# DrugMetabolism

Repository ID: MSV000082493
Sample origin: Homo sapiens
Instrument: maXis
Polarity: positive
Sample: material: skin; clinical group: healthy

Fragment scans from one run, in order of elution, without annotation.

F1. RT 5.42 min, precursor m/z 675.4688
675.466 = 100%, 673.456 = 16%, 672.476 = 18%, 658.136 = 3%, 655.288 = 3%, 637.422 = 3%, 637.346 = 5%, 627.281 = 2%, 499.192 = 2%, 495.363 = 4%, 493.313 = 3%, 470.390 = 3%, 470.346 = 2%, 469.351 = 3%, 467.379 = 3%, 428.368 = 4%, 424.435 = 3%, 406.209 = 3%, 366.156 = 3%, 365.138 = 66%, 353.192 = 3%, 337.102 = 26%, 305.251 = 3%, 291.856 = 4%, 267.162 = 3%, 227.126 = 3%, 215.021 = 3%, 87.044 = 3%

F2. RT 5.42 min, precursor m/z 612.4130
612.414 = 100%, 610.451 = 14%, 609.496 = 12%, 609.416 = 13%, 609.357 = 12%, 599.465 = 5%, 581.891 = 6%, 551.397 = 6%, 547.475 = 5%, 537.295 = 7%, 506.144 = 5%, 394.687 = 5%, 335.281 = 5%, 317.167 = 8%, 295.238 = 5%, 283.263 = 15%, 283.148 = 7%, 278.285 = 5%, 277.215 = 12%, 267.232 = 5%, 233.153 = 6%, 221.137 = 5%, 217.174 = 6%, 189.163 = 5%, 189.146 = 5%, 187.101 = 5%, 175.135 = 6%, 133.081 = 5%

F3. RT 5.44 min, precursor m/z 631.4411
631.444 = 100%, 629.433 = 36%, 629.273 = 3%, 628.497 = 4%, 628.410 = 10%, 613.396 = 7%, 611.428 = 3%, 555.361 = 3%, 547.438 = 3%, 501.775 = 3%, 500.289 = 3%, 461.772 = 4%, 355.230 = 3%, 333.181 = 4%, 313.242 = 3%, 309.147 = 3%, 289.137 = 4%, 251.236 = 3%, 237.111 = 5%, 223.061 = 3%, 195.803 = 3%, 179.173 = 3%, 166.085 = 3%, 147.106 = 3%, 137.100 = 11%, 133.087 = 3%, 108.083 = 3%, 80.049 = 3%

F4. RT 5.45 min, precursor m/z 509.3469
509.347 = 100%, 507.359 = 35%, 506.344 = 7%, 506.238 = 3%, 467.359 = 6%, 465.345 = 5%, 465.316 = 4%, 389.228 = 4%, 365.222 = 3%, 361.243 = 3%, 337.226 = 3%, 301.159 = 3%, 275.266 = 3%, 274.273 = 3%, 257.244 = 8%, 239.238 = 12%, 211.133 = 5%, 196.065 = 3%, 191.182 = 4%, 191.104 = 6%, 183.058 = 2%, 149.087 = 3%, 135.078 = 2%, 119.074 = 2%, 117.085 = 2%, 117.065 = 3%, 99.042 = 3%, 95.043 = 3%

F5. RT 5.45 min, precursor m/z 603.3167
603.313 = 100%, 601.417 = 5%, 601.326 = 2%, 601.265 = 1%, 601.220 = 1%, 600.435 = 1%, 600.044 = 1%, 599.560 = 1%, 483.362 = 3%, 447.291 = 1%, 411.381 = 1%, 365.141 = 1%, 347.269 = 1%, 339.135 = 1%, 337.107 = 2%, 296.083 = 1%, 295.096 = 1%, 289.143 = 1%, 261.110 = 2%, 253.105 = 1%, 233.169 = 2%, 215.147 = 3%, 207.097 = 2%, 199.136 = 1%, 186.122 = 4%, 137.095 = 2%, 124.079 = 1%, 117.087 = 3%

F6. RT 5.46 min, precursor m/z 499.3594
499.360 = 100%, 497.852 = 1%, 497.361 = 4%, 497.322 = 5%, 497.169 = 1%, 496.350 = 1%, 483.386 = 1%, 482.384 = 1%, 481.346 = 2%, 457.335 = 2%, 456.381 = 1%, 455.345 = 1%, 455.252 = 1%, 395.367 = 1%, 371.252 = 1%, 359.154 = 1%, 323.144 = 1%, 307.236 = 1%, 288.258 = 1%, 261.114 = 1%, 247.225 = 1%, 227.127 = 1%, 200.138 = 2%, 184.169 = 1%, 174.133 = 2%, 99.042 = 1%, 97.061 = 1%, 83.082 = 1%

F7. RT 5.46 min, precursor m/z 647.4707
647.471 = 100%, 645.473 = 6%, 645.431 = 7%, 644.594 = 2%, 644.529 = 2%, 644.467 = 6%, 644.386 = 3%, 511.266 = 2%, 489.339 = 2%, 455.366 = 2%, 439.333 = 2%, 365.135 = 2%, 358.278 = 1%, 338.105 = 6%, 337.105 = 65%, 329.162 = 2%, 297.052 = 2%, 283.064 = 2%, 231.149 = 2%, 221.105 = 1%, 205.078 = 4%, 157.122 = 2%, 157.051 = 2%, 145.099 = 2%, 137.109 = 2%, 129.056 = 2%, 117.088 = 2%, 99.074 = 2%

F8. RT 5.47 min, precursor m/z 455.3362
455.339 = 100%, 453.328 = 8%, 452.321 = 5%, 441.366 = 2%, 439.350 = 2%, 438.356 = 4%, 437.341 = 16%, 421.350 = 2%, 419.339 = 2%, 355.262 = 1%, 325.251 = 2%, 315.241 = 2%, 281.152 = 4%, 251.060 = 2%, 229.200 = 1%, 213.164 = 2%, 212.980 = 2%, 199.149 = 2%, 197.116 = 1%, 189.167 = 3%, 157.096 = 3%, 155.055 = 1%, 150.100 = 1%, 149.061 = 3%, 135.115 = 3%, 123.111 = 3%, 121.099 = 2%, 109.060 = 2%

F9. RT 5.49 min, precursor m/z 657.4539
657.454 = 100%, 655.494 = 1%, 655.430 = 5%, 655.307 = 1%, 654.712 = 1%, 654.451 = 3%, 628.738 = 1%, 621.422 = 2%, 604.460 = 1%, 587.878 = 1%, 515.316 = 1%, 514.290 = 1%, 481.354 = 2%, 479.270 = 1%, 467.265 = 2%, 407.305 = 2%, 353.245 = 1%, 340.107 = 1%, 337.187 = 1%, 335.260 = 1%, 313.039 = 2%, 303.188 = 1%, 244.160 = 2%, 235.158 = 1%, 231.202 = 1%, 166.070 = 1%, 133.075 = 2%, 123.037 = 1%

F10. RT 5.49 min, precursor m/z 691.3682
691.368 = 100%, 689.495 = 13%, 689.465 = 12%, 689.430 = 14%, 689.361 = 3%, 688.505 = 13%, 688.388 = 2%, 688.149 = 2%, 687.941 = 3%, 687.514 = 5%, 687.465 = 5%, 612.483 = 2%, 533.905 = 2%, 527.326 = 2%, 457.298 = 2%, 449.330 = 2%, 337.104 = 3%, 317.156 = 2%, 309.267 = 2%, 293.283 = 2%, 235.138 = 2%, 211.100 = 2%, 208.101 = 2%, 199.128 = 2%, 149.096 = 2%, 147.113 = 2%, 147.101 = 2%, 116.060 = 2%

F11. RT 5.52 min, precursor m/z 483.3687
483.371 = 74%, 481.351 = 100%, 481.270 = 2%, 467.373 = 3%, 465.330 = 2%, 426.358 = 3%, 261.149 = 2%, 233.187 = 2%, 228.130 = 2%, 227.128 = 3%, 209.146 = 2%, 190.113 = 3%, 189.150 = 2%, 189.110 = 9%, 185.133 = 2%, 171.100 = 7%, 125.093 = 8%, 97.099 = 3%, 95.079 = 3%

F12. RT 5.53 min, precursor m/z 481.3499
481.352 = 100%, 479.404 = 1%, 479.355 = 4%, 479.173 = 1%, 478.361 = 3%, 464.374 = 2%, 445.367 = 1%, 417.382 = 2%, 397.347 = 1%, 379.323 = 1%, 365.271 = 1%, 348.279 = 1%, 342.187 = 1%, 339.135 = 1%, 315.677 = 1%, 305.840 = 1%, 228.128 = 1%, 227.132 = 1%, 207.107 = 2%, 201.114 = 2%, 193.108 = 1%, 189.117 = 2%, 169.085 = 1%, 141.089 = 1%, 137.132 = 2%, 137.056 = 1%, 125.091 = 2%, 101.056 = 1%

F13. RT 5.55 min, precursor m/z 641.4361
641.436 = 100%, 639.499 = 10%, 638.885 = 3%, 638.502 = 6%, 638.431 = 8%, 622.432 = 3%, 467.368 = 4%, 439.279 = 3%, 436.331 = 3%, 435.336 = 3%, 422.361 = 3%, 380.235 = 3%, 373.191 = 3%, 337.106 = 4%, 325.200 = 6%, 302.699 = 4%, 302.209 = 3%, 292.220 = 3%, 285.017 = 3%, 284.274 = 5%, 277.101 = 5%, 244.163 = 3%, 222.138 = 3%, 221.105 = 4%, 191.077 = 4%, 185.116 = 3%, 175.133 = 4%, 117.087 = 3%

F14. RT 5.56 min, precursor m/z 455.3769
453.336 = 100%, 440.371 = 12%, 439.355 = 23%, 437.336 = 16%, 436.329 = 32%, 435.334 = 28%, 421.356 = 14%, 415.325 = 14%, 414.318 = 40%, 397.319 = 19%, 396.307 = 53%, 395.295 = 11%, 315.140 = 12%, 267.265 = 12%, 239.234 = 16%, 217.195 = 17%, 199.094 = 12%, 191.108 = 17%, 190.105 = 77%, 172.096 = 32%, 149.054 = 10%, 148.058 = 54%, 135.110 = 15%, 135.042 = 11%, 131.050 = 13%, 130.046 = 69%, 102.050 = 26%, 84.039 = 15%

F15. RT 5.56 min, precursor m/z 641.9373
641.936 = 100%, 640.423 = 31%, 639.453 = 16%, 639.421 = 14%, 639.380 = 13%, 638.428 = 11%, 623.464 = 7%, 453.363 = 10%, 351.331 = 6%, 347.191 = 11%, 337.109 = 15%, 327.240 = 6%, 325.206 = 9%, 305.164 = 13%, 297.261 = 6%, 232.083 = 6%, 230.186 = 6%, 227.131 = 10%, 219.214 = 8%, 219.165 = 7%, 215.149 = 7%, 197.113 = 6%, 175.130 = 6%, 157.098 = 6%, 138.111 = 6%, 137.104 = 16%, 125.131 = 6%, 117.083 = 12%

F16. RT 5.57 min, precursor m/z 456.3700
456.374 = 100%, 454.345 = 26%, 454.296 = 10%, 453.792 = 11%, 453.338 = 15%, 447.297 = 9%, 439.356 = 11%, 439.322 = 9%, 419.350 = 10%, 415.312 = 10%, 414.321 = 56%, 397.307 = 12%, 396.314 = 49%, 369.315 = 10%, 364.275 = 9%, 247.256 = 9%, 247.171 = 12%, 233.224 = 9%, 217.191 = 10%, 205.193 = 9%, 201.125 = 10%, 190.105 = 90%, 179.102 = 10%, 172.094 = 68%, 150.061 = 10%, 148.059 = 72%, 130.045 = 88%, 102.051 = 35%

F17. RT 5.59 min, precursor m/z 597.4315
597.437 = 71%, 595.492 = 9%, 595.347 = 100%, 594.437 = 4%, 594.401 = 5%, 573.886 = 4%, 539.280 = 13%, 521.265 = 5%, 445.754 = 4%, 445.040 = 4%, 437.309 = 4%, 416.032 = 6%, 303.164 = 3%, 299.217 = 3%, 295.217 = 5%, 281.250 = 5%, 277.069 = 5%, 265.267 = 4%, 261.133 = 4%, 249.182 = 3%, 227.024 = 3%, 215.010 = 3%, 193.083 = 9%, 177.107 = 4%, 165.125 = 5%, 123.111 = 4%, 111.073 = 4%, 96.080 = 3%

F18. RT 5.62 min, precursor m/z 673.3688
673.370 = 100%, 671.515 = 6%, 671.447 = 35%, 670.952 = 31%, 670.456 = 29%, 657.448 = 9%, 622.427 = 5%, 618.300 = 6%, 483.367 = 6%, 426.331 = 5%, 407.204 = 17%, 399.290 = 6%, 397.166 = 5%, 379.214 = 6%, 365.143 = 6%, 349.117 = 6%, 337.110 = 7%, 311.257 = 7%, 289.176 = 6%, 259.156 = 5%, 227.131 = 6%, 211.061 = 5%, 207.177 = 7%, 157.126 = 7%, 153.051 = 5%, 141.102 = 7%, 123.068 = 7%, 80.947 = 6%

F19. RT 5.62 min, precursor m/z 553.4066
553.404 = 34%, 551.633 = 28%, 551.381 = 9%, 551.312 = 6%, 550.628 = 100%, 550.405 = 3%, 540.015 = 2%, 515.402 = 2%, 486.359 = 3%, 468.289 = 2%, 451.264 = 3%

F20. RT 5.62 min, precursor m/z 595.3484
595.352 = 52%, 593.484 = 12%, 593.406 = 27%, 593.333 = 100%, 592.477 = 11%, 592.389 = 8%, 579.447 = 8%, 573.338 = 8%, 558.453 = 8%, 557.312 = 9%, 539.280 = 8%, 503.423 = 8%, 421.354 = 15%, 413.375 = 11%, 369.158 = 8%, 337.129 = 8%, 335.288 = 12%, 319.191 = 8%, 311.283 = 10%, 310.319 = 12%, 295.174 = 11%, 236.129 = 8%, 189.117 = 11%, 145.092 = 10%, 133.086 = 8%, 125.015 = 8%, 85.097 = 13%, 80.944 = 9%

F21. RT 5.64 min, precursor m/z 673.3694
673.367 = 99%, 671.605 = 7%, 671.462 = 83%, 671.402 = 10%, 671.045 = 8%, 670.955 = 99%, 670.457 = 100%, 653.481 = 11%, 617.296 = 6%, 584.829 = 6%, 543.223 = 7%, 487.157 = 8%, 407.242 = 7%, 407.199 = 9%, 399.234 = 8%, 365.144 = 15%, 343.168 = 6%, 337.109 = 7%, 277.214 = 6%, 250.196 = 6%, 243.096 = 6%, 236.169 = 6%, 227.146 = 7%, 217.105 = 17%, 207.095 = 6%, 183.098 = 7%, 83.044 = 6%, 81.023 = 7%

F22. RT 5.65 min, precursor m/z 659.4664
659.472 = 23%, 657.489 = 100%, 657.443 = 47%, 656.451 = 17%, 644.484 = 11%, 640.453 = 11%, 639.441 = 25%, 563.380 = 11%, 483.369 = 12%, 438.793 = 19%, 438.282 = 14%, 402.220 = 12%, 389.252 = 11%, 383.202 = 15%, 380.745 = 20%, 342.157 = 10%, 305.155 = 16%, 277.150 = 11%, 273.187 = 11%, 247.824 = 12%, 244.165 = 12%, 228.817 = 10%, 227.125 = 15%, 186.119 = 18%, 175.130 = 19%, 157.124 = 17%, 118.088 = 11%, 99.074 = 12%

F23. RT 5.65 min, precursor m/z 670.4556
670.457 = 100%, 668.798 = 9%, 668.520 = 5%, 668.457 = 10%, 668.124 = 27%, 667.790 = 27%, 667.460 = 37%, 667.067 = 4%, 666.771 = 4%, 650.357 = 4%, 607.451 = 4%, 530.290 = 4%, 491.349 = 4%, 425.344 = 7%, 421.342 = 4%, 407.193 = 3%, 367.138 = 3%, 350.278 = 3%, 325.196 = 4%, 311.301 = 7%, 309.148 = 4%, 285.134 = 4%, 255.233 = 3%, 244.165 = 9%, 225.038 = 3%, 211.173 = 3%, 197.148 = 4%, 157.105 = 3%

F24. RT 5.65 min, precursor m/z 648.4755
646.461 = 3%, 646.406 = 3%, 645.488 = 3%, 645.432 = 2%, 621.421 = 2%, 577.324 = 2%, 425.330 = 3%, 425.308 = 3%, 338.109 = 10%, 337.104 = 100%, 291.212 = 4%, 262.202 = 3%, 233.179 = 4%, 211.094 = 2%, 204.153 = 3%, 195.148 = 8%, 175.132 = 13%, 158.124 = 3%, 157.119 = 3%, 137.103 = 6%, 117.086 = 11%, 115.069 = 5%

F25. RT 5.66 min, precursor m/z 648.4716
646.487 = 3%, 645.455 = 8%, 645.378 = 3%, 536.286 = 3%, 350.239 = 3%, 349.248 = 3%, 338.115 = 12%, 337.396 = 3%, 337.105 = 100%, 291.207 = 6%, 283.209 = 3%, 262.189 = 5%, 234.175 = 4%, 233.174 = 9%, 204.154 = 10%, 195.802 = 5%, 175.130 = 15%, 166.126 = 3%, 165.098 = 3%, 159.128 = 3%, 157.120 = 4%, 137.103 = 5%, 117.088 = 20%, 115.072 = 7%, 108.082 = 14%, 101.087 = 3%, 99.074 = 4%, 87.039 = 4%

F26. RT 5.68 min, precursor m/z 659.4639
657.487 = 100%, 621.408 = 12%, 563.383 = 19%, 525.343 = 12%, 496.326 = 16%, 467.302 = 25%, 437.283 = 14%, 429.278 = 19%, 409.267 = 22%, 399.262 = 13%, 390.265 = 13%, 380.750 = 17%, 331.223 = 19%, 309.228 = 13%, 305.158 = 14%, 302.713 = 14%, 291.214 = 18%, 244.168 = 16%, 215.143 = 82%, 213.105 = 14%, 186.123 = 44%, 185.115 = 17%, 175.132 = 22%, 157.102 = 33%, 156.095 = 12%, 117.086 = 14%, 115.074 = 19%, 81.026 = 37%

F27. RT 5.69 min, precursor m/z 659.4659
657.489 = 100%, 656.473 = 21%, 622.424 = 22%, 621.430 = 12%, 563.380 = 19%, 561.375 = 13%, 496.828 = 13%, 467.308 = 16%, 447.296 = 33%, 438.295 = 17%, 409.261 = 16%, 380.741 = 14%, 380.245 = 13%, 313.198 = 15%, 273.206 = 19%, 273.183 = 20%, 247.829 = 19%, 244.165 = 34%, 233.175 = 20%, 215.145 = 39%, 197.111 = 22%, 186.123 = 43%, 175.133 = 33%, 157.120 = 34%, 157.102 = 27%, 156.101 = 16%, 117.087 = 35%, 81.025 = 36%

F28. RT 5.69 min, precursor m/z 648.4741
646.442 = 3%, 645.494 = 7%, 645.425 = 5%, 465.349 = 3%, 367.275 = 2%, 349.288 = 2%, 338.107 = 14%, 337.105 = 100%, 337.043 = 2%, 310.228 = 2%, 309.231 = 3%, 253.177 = 2%, 233.173 = 10%, 215.174 = 3%, 215.139 = 3%, 204.152 = 5%, 195.148 = 4%, 175.131 = 15%, 166.125 = 5%, 146.111 = 3%, 137.103 = 11%, 117.088 = 20%, 115.072 = 4%, 108.082 = 14%, 87.040 = 4%

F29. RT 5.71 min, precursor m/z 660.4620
658.487 = 40%, 657.494 = 100%, 555.872 = 13%, 545.367 = 15%, 505.344 = 11%, 503.327 = 18%, 496.827 = 11%, 447.292 = 15%, 437.280 = 12%, 409.269 = 33%, 389.242 = 20%, 387.235 = 13%, 380.750 = 19%, 344.903 = 11%, 313.206 = 18%, 305.158 = 11%, 302.202 = 19%, 244.164 = 27%, 215.150 = 14%, 214.133 = 17%, 186.124 = 38%, 185.110 = 18%, 175.122 = 13%, 157.101 = 21%, 156.093 = 17%, 117.088 = 34%, 115.072 = 25%, 81.027 = 32%

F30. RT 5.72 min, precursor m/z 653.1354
651.557 = 2%, 651.448 = 26%, 649.445 = 3%, 563.368 = 2%, 506.341 = 2%, 495.715 = 2%, 339.103 = 2%, 338.107 = 15%, 337.106 = 100%, 291.218 = 3%, 273.186 = 3%, 264.174 = 2%, 217.105 = 6%, 215.144 = 5%, 186.123 = 4%, 185.117 = 2%, 175.127 = 3%, 166.126 = 3%, 108.080 = 5%, 99.077 = 3%

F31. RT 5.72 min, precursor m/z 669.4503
669.450 = 44%, 667.790 = 100%, 667.591 = 8%, 667.510 = 17%, 667.456 = 88%, 667.401 = 10%, 666.783 = 10%, 666.736 = 5%, 666.471 = 12%, 653.467 = 17%, 651.447 = 8%, 645.592 = 8%, 644.610 = 6%, 484.374 = 6%, 483.370 = 14%, 465.348 = 5%, 460.323 = 6%, 459.325 = 10%, 415.235 = 15%, 413.213 = 8%, 398.229 = 6%, 397.224 = 18%, 227.127 = 28%, 187.004 = 5%, 186.122 = 9%, 171.098 = 6%, 143.101 = 7%, 121.011 = 6%

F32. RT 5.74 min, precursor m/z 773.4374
771.681 = 3%, 771.593 = 3%, 771.532 = 3%, 771.467 = 2%, 770.691 = 5%, 770.582 = 4%, 770.455 = 3%, 769.667 = 3%, 769.572 = 6%, 769.458 = 2%, 769.372 = 2%, 756.503 = 2%, 662.411 = 2%, 532.378 = 2%, 477.368 = 3%, 460.329 = 29%, 459.323 = 100%, 438.282 = 2%, 418.312 = 2%, 341.265 = 2%, 339.116 = 2%, 338.104 = 10%, 337.105 = 30%, 283.159 = 2%, 186.131 = 3%, 184.070 = 2%, 175.139 = 2%, 155.085 = 2%

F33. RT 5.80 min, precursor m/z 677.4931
675.937 = 4%, 675.482 = 12%, 675.448 = 14%, 675.320 = 4%, 674.479 = 6%, 425.308 = 7%, 407.198 = 3%, 367.267 = 6%, 366.137 = 18%, 365.137 = 100%, 365.089 = 5%, 338.109 = 9%, 337.103 = 33%, 320.242 = 4%, 291.219 = 7%, 262.194 = 9%, 233.177 = 14%, 204.151 = 18%, 195.149 = 9%, 175.132 = 15%, 166.128 = 9%, 137.103 = 13%, 117.087 = 16%, 115.072 = 8%, 108.082 = 22%, 101.089 = 7%, 99.079 = 5%, 87.040 = 7%

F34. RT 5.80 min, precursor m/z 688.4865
686.947 = 24%, 686.460 = 58%, 685.488 = 32%, 685.452 = 25%, 621.432 = 18%, 564.385 = 15%, 563.380 = 21%, 505.334 = 35%, 447.300 = 22%, 389.254 = 22%, 365.141 = 15%, 331.226 = 32%, 302.208 = 31%, 301.200 = 17%, 291.216 = 18%, 273.180 = 17%, 244.167 = 79%, 233.175 = 37%, 215.145 = 65%, 214.138 = 16%, 204.153 = 19%, 186.119 = 100%, 175.129 = 39%, 157.103 = 20%, 117.087 = 66%, 99.076 = 22%, 82.031 = 14%, 81.024 = 23%

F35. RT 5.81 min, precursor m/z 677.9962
676.479 = 3%, 676.430 = 5%, 675.448 = 7%, 674.921 = 3%, 367.264 = 3%, 367.142 = 5%, 366.142 = 25%, 365.135 = 100%, 339.125 = 3%, 338.112 = 12%, 337.106 = 54%, 310.234 = 3%, 291.215 = 4%, 262.196 = 6%, 234.179 = 3%, 233.174 = 13%, 215.173 = 4%, 209.082 = 2%, 204.151 = 9%, 195.147 = 4%, 175.132 = 18%, 157.115 = 3%, 137.103 = 18%, 118.094 = 3%, 117.089 = 9%, 115.071 = 11%, 108.082 = 14%, 99.073 = 3%

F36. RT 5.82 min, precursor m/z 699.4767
699.477 = 100%, 697.966 = 2%, 697.535 = 8%, 697.472 = 9%, 696.992 = 2%, 696.526 = 5%, 696.435 = 2%, 696.001 = 3%, 626.414 = 2%, 480.348 = 3%, 441.384 = 3%, 422.327 = 2%, 421.356 = 3%, 337.101 = 9%, 284.277 = 2%, 269.099 = 2%, 265.162 = 2%, 244.167 = 5%, 233.166 = 3%, 206.164 = 2%, 186.124 = 2%, 183.163 = 3%, 175.095 = 3%, 171.115 = 3%, 166.167 = 3%, 157.090 = 2%, 151.071 = 3%, 144.092 = 3%

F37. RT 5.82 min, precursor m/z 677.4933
675.459 = 5%, 674.469 = 3%, 569.286 = 2%, 563.378 = 2%, 405.352 = 2%, 366.141 = 18%, 365.138 = 100%, 349.208 = 3%, 338.108 = 5%, 337.103 = 47%, 321.118 = 2%, 280.271 = 3%, 262.193 = 6%, 233.173 = 8%, 215.138 = 2%, 204.152 = 4%, 175.133 = 22%, 166.123 = 4%, 159.139 = 3%, 157.115 = 3%, 137.101 = 4%, 117.088 = 14%, 115.077 = 2%, 108.081 = 6%, 101.096 = 2%

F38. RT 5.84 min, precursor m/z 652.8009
650.426 = 3%, 649.439 = 6%, 505.340 = 4%, 447.292 = 4%, 389.246 = 3%, 339.114 = 3%, 338.110 = 20%, 337.105 = 100%, 331.231 = 3%, 279.200 = 4%, 273.193 = 3%, 244.167 = 4%, 233.172 = 4%, 215.146 = 5%, 214.135 = 2%, 206.139 = 3%, 195.799 = 3%, 186.119 = 6%, 175.131 = 5%, 166.125 = 8%, 157.121 = 4%, 157.103 = 3%, 137.105 = 9%, 117.087 = 13%, 108.082 = 9%, 101.091 = 3%, 99.077 = 4%, 81.029 = 3%

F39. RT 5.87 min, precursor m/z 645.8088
643.467 = 42%, 642.422 = 12%, 505.402 = 12%, 483.362 = 21%, 439.354 = 22%, 426.321 = 13%, 425.311 = 11%, 367.277 = 16%, 337.106 = 93%, 309.233 = 13%, 291.212 = 42%, 291.188 = 19%, 233.174 = 55%, 231.122 = 15%, 204.152 = 38%, 195.145 = 25%, 176.134 = 26%, 175.130 = 89%, 173.114 = 11%, 166.126 = 51%, 137.106 = 61%, 125.127 = 15%, 117.088 = 100%, 115.069 = 29%, 108.080 = 54%, 101.092 = 23%, 99.076 = 34%, 87.039 = 49%

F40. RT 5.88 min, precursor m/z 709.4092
709.415 = 100%, 707.603 = 4%, 707.480 = 38%, 707.400 = 30%, 707.173 = 6%, 706.490 = 5%, 706.455 = 4%, 705.493 = 6%, 695.514 = 3%, 694.504 = 3%, 654.357 = 4%, 653.341 = 4%, 511.360 = 3%, 445.372 = 3%, 367.149 = 3%, 366.141 = 18%, 365.136 = 51%, 363.113 = 3%, 337.238 = 3%, 337.115 = 4%, 290.146 = 3%, 274.058 = 3%, 267.157 = 3%, 233.176 = 6%, 212.151 = 3%, 195.803 = 3%, 166.128 = 3%, 117.087 = 5%

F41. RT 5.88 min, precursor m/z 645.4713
643.608 = 8%, 643.469 = 30%, 642.473 = 12%, 541.397 = 9%, 483.352 = 8%, 425.308 = 13%, 367.273 = 10%, 349.265 = 11%, 337.104 = 22%, 309.225 = 7%, 291.215 = 14%, 291.189 = 12%, 262.193 = 11%, 234.180 = 7%, 233.174 = 66%, 195.146 = 20%, 175.131 = 61%, 166.124 = 29%, 159.130 = 15%, 157.121 = 24%, 137.105 = 30%, 118.090 = 11%, 117.087 = 100%, 115.071 = 8%, 108.083 = 33%, 101.091 = 13%, 101.056 = 9%, 87.039 = 13%

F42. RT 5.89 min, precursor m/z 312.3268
312.327 = 100%, 310.313 = 3%, 310.191 = 2%, 292.304 = 2%, 289.287 = 2%, 287.068 = 2%, 285.191 = 2%, 277.211 = 2%, 276.206 = 3%, 273.214 = 4%, 267.108 = 2%, 261.050 = 3%, 252.211 = 3%, 249.862 = 2%, 239.186 = 2%, 229.004 = 2%, 224.007 = 2%, 190.970 = 2%, 189.163 = 2%, 171.972 = 5%, 161.144 = 2%, 155.034 = 2%, 151.103 = 2%, 149.057 = 25%, 142.983 = 2%, 125.097 = 3%, 115.962 = 2%, 113.129 = 3%

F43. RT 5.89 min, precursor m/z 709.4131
709.415 = 88%, 707.483 = 45%, 707.402 = 46%, 707.172 = 17%, 706.498 = 13%, 653.352 = 9%, 484.181 = 7%, 425.311 = 16%, 393.290 = 11%, 367.141 = 10%, 366.137 = 35%, 365.135 = 100%, 338.113 = 13%, 337.103 = 44%, 320.240 = 7%, 262.196 = 8%, 233.175 = 24%, 227.126 = 9%, 215.164 = 9%, 175.130 = 22%, 166.127 = 13%, 157.120 = 12%, 137.102 = 13%, 117.087 = 16%, 115.073 = 10%, 108.081 = 19%, 99.077 = 12%, 97.067 = 9%

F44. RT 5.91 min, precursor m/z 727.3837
725.839 = 2%, 725.590 = 4%, 725.548 = 8%, 725.501 = 7%, 725.468 = 7%, 724.969 = 14%, 724.466 = 13%, 447.301 = 2%, 413.265 = 6%, 365.141 = 4%, 339.108 = 3%, 338.108 = 20%, 337.106 = 100%, 302.208 = 2%, 291.217 = 3%, 244.168 = 2%, 215.151 = 2%, 177.109 = 2%, 117.089 = 6%

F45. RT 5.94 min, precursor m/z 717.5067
717.499 = 34%, 715.541 = 55%, 621.414 = 41%, 563.371 = 29%, 561.357 = 20%, 506.337 = 20%, 505.334 = 30%, 503.318 = 20%, 447.294 = 63%, 389.249 = 50%, 331.226 = 56%, 313.194 = 30%, 273.186 = 19%, 255.157 = 26%, 244.172 = 34%, 233.172 = 36%, 215.143 = 100%, 214.135 = 20%, 197.111 = 21%, 186.125 = 86%, 185.116 = 21%, 175.128 = 39%, 157.122 = 19%, 157.101 = 25%, 117.088 = 52%, 115.074 = 22%, 99.077 = 36%, 81.026 = 35%

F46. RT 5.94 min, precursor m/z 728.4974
728.496 = 100%, 726.972 = 2%, 726.516 = 2%, 726.469 = 3%, 725.988 = 3%, 725.826 = 2%, 725.544 = 5%, 724.963 = 6%, 724.455 = 2%, 563.381 = 2%, 505.344 = 2%, 447.304 = 3%, 426.301 = 2%, 389.249 = 3%, 337.110 = 5%, 273.189 = 4%, 263.182 = 2%, 253.856 = 2%, 233.171 = 4%, 217.101 = 2%, 196.137 = 2%, 195.805 = 4%, 186.122 = 5%, 175.129 = 3%, 137.104 = 4%, 115.073 = 4%, 108.085 = 3%, 99.076 = 3%

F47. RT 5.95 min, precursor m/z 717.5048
715.547 = 35%, 715.480 = 23%, 679.465 = 29%, 621.424 = 21%, 563.378 = 26%, 505.332 = 24%, 503.320 = 28%, 487.320 = 17%, 447.292 = 36%, 445.277 = 25%, 389.247 = 37%, 331.725 = 17%, 331.220 = 18%, 302.211 = 37%, 273.186 = 70%, 244.167 = 65%, 243.160 = 33%, 233.174 = 26%, 215.143 = 69%, 214.140 = 23%, 186.123 = 100%, 185.114 = 47%, 175.128 = 39%, 157.100 = 39%, 117.088 = 24%, 101.091 = 25%, 99.076 = 38%, 81.027 = 22%

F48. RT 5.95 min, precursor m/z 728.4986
728.499 = 100%, 726.533 = 5%, 726.493 = 4%, 726.020 = 5%, 725.598 = 2%, 725.539 = 3%, 725.465 = 2%, 599.424 = 3%, 505.331 = 3%, 389.769 = 2%, 337.107 = 6%, 331.224 = 3%, 325.131 = 2%, 313.133 = 3%, 309.233 = 2%, 279.197 = 2%, 244.163 = 4%, 235.155 = 2%, 224.170 = 3%, 215.827 = 2%, 215.147 = 4%, 197.109 = 2%, 186.123 = 6%, 177.117 = 3%, 175.137 = 7%, 166.126 = 7%, 115.071 = 3%, 87.037 = 3%

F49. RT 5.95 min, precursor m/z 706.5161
704.516 = 12%, 704.450 = 9%, 703.519 = 14%, 703.447 = 14%, 702.959 = 24%, 542.388 = 8%, 483.353 = 9%, 367.265 = 11%, 366.140 = 27%, 365.178 = 10%, 365.137 = 100%, 291.218 = 21%, 291.159 = 8%, 267.159 = 8%, 262.191 = 10%, 251.185 = 8%, 233.176 = 26%, 213.107 = 9%, 204.154 = 9%, 175.132 = 77%, 166.124 = 14%, 157.121 = 9%, 137.107 = 13%, 117.089 = 49%, 116.075 = 8%, 108.082 = 27%, 101.093 = 12%, 99.073 = 12%

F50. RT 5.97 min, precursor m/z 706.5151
703.519 = 7%, 703.432 = 9%, 702.967 = 12%, 483.344 = 9%, 425.340 = 8%, 366.132 = 16%, 365.183 = 7%, 365.133 = 100%, 309.228 = 11%, 292.217 = 8%, 258.160 = 8%, 234.173 = 11%, 233.168 = 19%, 204.155 = 18%, 195.145 = 11%, 176.133 = 7%, 175.132 = 38%, 173.116 = 10%, 166.126 = 31%, 157.121 = 7%, 137.104 = 12%, 118.092 = 8%, 117.087 = 13%, 115.072 = 26%, 108.083 = 27%, 101.094 = 13%, 99.075 = 10%, 79.060 = 7%

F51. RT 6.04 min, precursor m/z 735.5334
733.584 = 14%, 733.495 = 30%, 732.558 = 23%, 732.510 = 19%, 661.443 = 13%, 503.317 = 17%, 496.842 = 22%, 495.328 = 15%, 487.329 = 17%, 467.307 = 24%, 421.273 = 15%, 409.266 = 20%, 367.279 = 14%, 365.131 = 16%, 342.229 = 14%, 338.109 = 18%, 311.876 = 14%, 291.723 = 24%, 233.173 = 57%, 204.152 = 25%, 195.148 = 16%, 175.129 = 59%, 157.124 = 31%, 137.104 = 24%, 117.087 = 100%, 115.072 = 28%, 108.084 = 29%, 97.072 = 13%
